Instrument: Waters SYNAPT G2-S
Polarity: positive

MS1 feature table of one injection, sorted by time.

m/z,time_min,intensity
814.611,11.16,4.4e3
808.849,11.16,4.2e3
838.709,11.16,4.1e3
255.210,11.16,4.1e3
847.556,11.16,4.0e3
842.375,11.16,3.8e3
847.834,11.16,3.5e3
814.207,11.16,3.5e3
375.212,11.16,3.4e3
839.407,11.16,3.1e3
828.877,11.16,2.9e3
453.297,11.24,6.9e3
848.930,11.24,4.3e3
845.974,11.24,3.9e3
841.420,11.24,3.0e3
844.528,11.24,2.7e3
487.300,11.30,5.7e3
814.463,11.30,3.6e3
839.644,11.30,3.3e3
833.405,11.30,2.6e3
838.541,11.30,2.4e3
471.306,11.39,7.2e3
149.133,11.39,2.2e3
201.163,11.45,6.4e3
407.292,11.45,6.3e3
145.101,11.45,6.0e3
173.132,11.45,5.8e3
175.148,11.45,5.7e3
537.278,11.45,4.0e3
189.163,11.45,3.5e3
163.148,11.45,3.0e3
191.142,11.45,2.6e3
229.158,11.45,2.5e3
399.323,11.51,4.9e3
381.313,11.51,4.2e3
247.168,11.51,2.9e3
485.285,11.60,4.2e3
469.327,11.60,2.9e3
219.137,11.60,2.2e3
524.296,11.60,2.1e3
536.236,11.60,1.7e3
582.312,11.66,7.0e3
510.315,11.66,5.8e3
532.298,11.66,4.3e3
105.070,11.66,4.1e3
409.307,11.74,6.7e3
595.282,11.74,4.6e3
844.263,11.74,3.3e3
629.327,11.74,3.1e3
272.936,11.74,2.0e3
843.651,11.80,7.5e3
456.316,11.80,7.5e3
621.298,11.80,7.1e3
597.338,11.80,6.8e3
429.298,11.80,6.0e3
563.294,11.80,5.9e3
534.315,11.80,5.5e3
520.337,11.80,5.0e3
277.216,11.80,3.3e3
846.846,11.80,3.0e3
263.163,11.80,2.4e3
449.264,11.80,2.2e3
399.212,11.80,2.2e3
343.188,11.80,1.7e3
301.074,11.80,1.6e3
606.314,11.89,7.6e3
319.226,11.89,4.7e3
441.296,11.89,4.1e3
546.345,11.89,3.9e3
395.292,11.89,3.7e3
357.202,11.89,3.2e3
555.289,11.89,3.2e3
453.332,11.89,3.1e3
393.278,11.89,2.5e3
564.263,11.89,1.8e3
316.320,11.95,7.0e3
491.111,11.95,6.0e3
562.346,11.95,3.7e3
413.263,11.95,2.4e3
546.278,11.95,1.7e3
217.158,11.95,1.6e3
549.254,11.95,1.6e3
415.320,12.01,6.7e3
333.204,12.01,6.1e3
315.053,12.01,6.0e3
539.288,12.01,4.9e3
253.996,12.01,4.3e3
133.064,12.01,3.9e3
441.333,12.01,3.5e3
337.232,12.01,3.4e3
555.261,12.01,2.7e3
100.957,12.01,2.6e3
197.045,12.01,1.5e3
650.385,12.10,7.5e3
527.315,12.10,6.3e3
390.265,12.10,3.9e3
639.286,12.10,3.8e3
221.153,12.10,3.6e3
645.296,12.10,3.6e3
361.199,12.10,3.1e3
373.196,12.10,2.9e3
327.288,12.10,2.9e3
461.259,12.10,2.8e3
546.352,12.10,1.9e3
277.142,12.10,1.8e3
213.969,12.10,1.6e3
610.310,12.10,1.5e3
275.126,12.10,1.5e3
560.329,12.16,6.6e3
805.549,12.16,4.5e3
538.347,12.16,4.1e3
343.226,12.16,3.4e3
325.215,12.16,2.9e3
819.510,12.16,2.7e3
273.006,12.16,2.3e3
645.328,12.16,2.0e3
124.964,12.16,1.9e3
308.090,12.16,1.7e3
831.565,12.16,1.6e3
753.518,12.16,1.5e3
141.983,12.16,1.4e3
413.134,12.16,1.4e3
481.230,12.24,7.1e3
506.322,12.24,4.4e3
139.988,12.24,3.0e3
459.270,12.24,2.9e3
528.310,12.24,1.6e3
118.087,12.24,1.1e3
299.200,12.30,4.5e3
196.975,12.30,3.0e3
657.250,12.30,2.2e3
221.081,12.39,4.1e3
431.313,12.45,7.6e3
569.305,12.45,4.9e3
358.170,12.45,4.8e3
287.200,12.51,3.3e3
128.062,12.51,2.8e3
143.086,12.51,1.5e3
524.369,12.66,7.6e3
237.076,12.66,6.7e3
805.556,12.66,6.3e3
153.003,12.66,5.1e3
134.993,12.66,3.7e3
371.184,12.66,3.2e3
137.008,12.66,2.8e3
383.330,12.66,2.5e3
167.019,12.66,2.3e3
166.063,12.74,3.5e3
549.297,12.80,5.0e3
601.275,12.95,7.0e3
509.304,12.95,3.3e3
487.268,13.01,5.7e3
293.225,13.09,6.6e3
652.411,13.09,3.5e3
703.571,13.09,3.2e3
816.567,13.15,5.3e3
584.324,13.15,3.9e3
203.179,13.15,3.7e3
838.554,13.15,3.6e3
354.299,13.15,1.4e3
648.422,13.24,5.5e3
814.551,13.24,3.1e3
759.427,13.24,2.4e3
836.545,13.24,1.8e3
734.561,13.30,6.9e3
758.611,13.30,6.1e3
770.503,13.30,4.8e3
824.572,13.30,4.6e3
550.626,13.30,4.1e3
784.500,13.30,2.1e3
704.574,13.30,1.5e3
759.218,13.38,1.7e3
221.138,13.38,1.7e3
736.488,13.45,6.8e3
743.456,13.45,6.3e3
768.490,13.45,6.0e3
824.518,13.45,5.8e3
758.517,13.45,5.6e3
215.179,13.45,5.1e3
823.562,13.45,5.1e3
758.474,13.45,4.3e3
720.461,13.45,4.0e3
810.507,13.45,3.7e3
123.117,13.45,3.0e3
647.276,13.45,2.5e3
740.460,13.45,2.3e3
707.491,13.51,3.6e3
792.588,13.51,3.5e3
759.615,13.51,3.3e3
482.403,13.59,5.8e3
465.375,13.59,4.9e3
546.387,13.59,3.5e3
421.349,13.65,4.3e3
826.590,13.65,2.6e3
760.005,13.65,1.9e3
795.567,13.74,7.4e3
772.543,13.74,6.5e3
534.292,13.74,6.2e3
676.451,13.74,3.3e3
758.634,13.74,3.1e3
